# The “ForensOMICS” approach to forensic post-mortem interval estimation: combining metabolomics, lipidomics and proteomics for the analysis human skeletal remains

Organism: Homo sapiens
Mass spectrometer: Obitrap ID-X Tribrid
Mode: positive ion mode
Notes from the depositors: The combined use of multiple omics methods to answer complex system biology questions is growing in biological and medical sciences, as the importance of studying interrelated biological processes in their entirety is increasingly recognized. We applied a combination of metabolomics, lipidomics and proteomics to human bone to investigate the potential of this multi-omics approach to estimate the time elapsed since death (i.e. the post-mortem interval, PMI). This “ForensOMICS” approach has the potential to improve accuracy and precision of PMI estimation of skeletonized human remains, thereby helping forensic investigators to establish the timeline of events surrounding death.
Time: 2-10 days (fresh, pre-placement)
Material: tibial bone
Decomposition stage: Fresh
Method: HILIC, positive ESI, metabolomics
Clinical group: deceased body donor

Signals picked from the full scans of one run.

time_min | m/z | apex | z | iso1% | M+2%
0.13 | 641.7758 | 6.8e4 | - | - | -
0.17 | 464.6324 | 6.7e4 | - | - | -
0.17 | 745.5844 | 4.5e4 | - | - | -
0.22 | 713.0076 | 5.9e4 | - | - | -
0.22 | 578.7449 | 5.5e4 | - | - | -
0.23 | 173.4621 | 2.1e5 | - | - | -
0.23 | 568.3983 | 1.6e5 | - | - | -
0.23 | 552.6842 | 1.3e5 | - | - | -
0.23 | 452.3934 | 8.6e4 | - | - | -
0.23 | 453.7841 | 8.4e4 | - | - | -
0.23 | 844.0814 | 8.1e4 | 2 | 53 | -
0.23 | 822.5706 | 7.7e4 | - | - | -
0.23 | 598.0830 | 7.7e4 | - | - | -
0.23 | 554.3913 | 7.5e4 | - | - | -
0.23 | 722.5074 | 7.1e4 | - | - | -
0.23 | 784.4880 | 5.6e4 | - | - | -
0.23 | 564.0706 | 5.5e4 | - | - | -
0.23 | 804.4864 | 5.4e4 | - | - | -
0.23 | 680.8046 | 4.8e4 | - | - | -
0.23 | 597.5106 | 4.7e4 | - | - | -
0.23 | 628.1920 | 4.5e4 | - | - | -
0.23 | 492.3759 | 4.5e4 | - | - | -
0.23 | 484.3787 | 4.3e4 | - | - | -
0.23 | 521.7705 | 4.3e4 | - | - | -
0.23 | 565.5643 | 4.2e4 | - | - | -
0.24 | 479.6421 | 4.3e4 | - | - | -
0.27 | 640.7363 | 5.6e4 | - | - | -
0.27 | 864.5313 | 4.4e4 | - | - | -
0.27 | 642.1091 | 4.4e4 | - | - | -
0.27 | 506.8921 | 4.1e4 | - | - | -
0.27 | 186.2208 | 4.1e4 | - | - | -
0.29 | 333.2986 | 4.3e4 | - | - | -
0.36 | 430.2634 | 4.2e4 | - | - | -
0.42 | 173.4595 | 2.2e5 | - | - | -
0.42 | 643.9055 | 1.7e5 | 2 | 44 | -
0.42 | 833.6357 | 8.4e4 | - | - | -
0.42 | 489.8144 | 5.9e4 | - | - | -
0.42 | 820.5085 | 5.5e4 | - | - | -
0.42 | 776.4822 | 5.0e4 | - | - | -
0.42 | 613.0932 | 4.7e4 | - | - | -
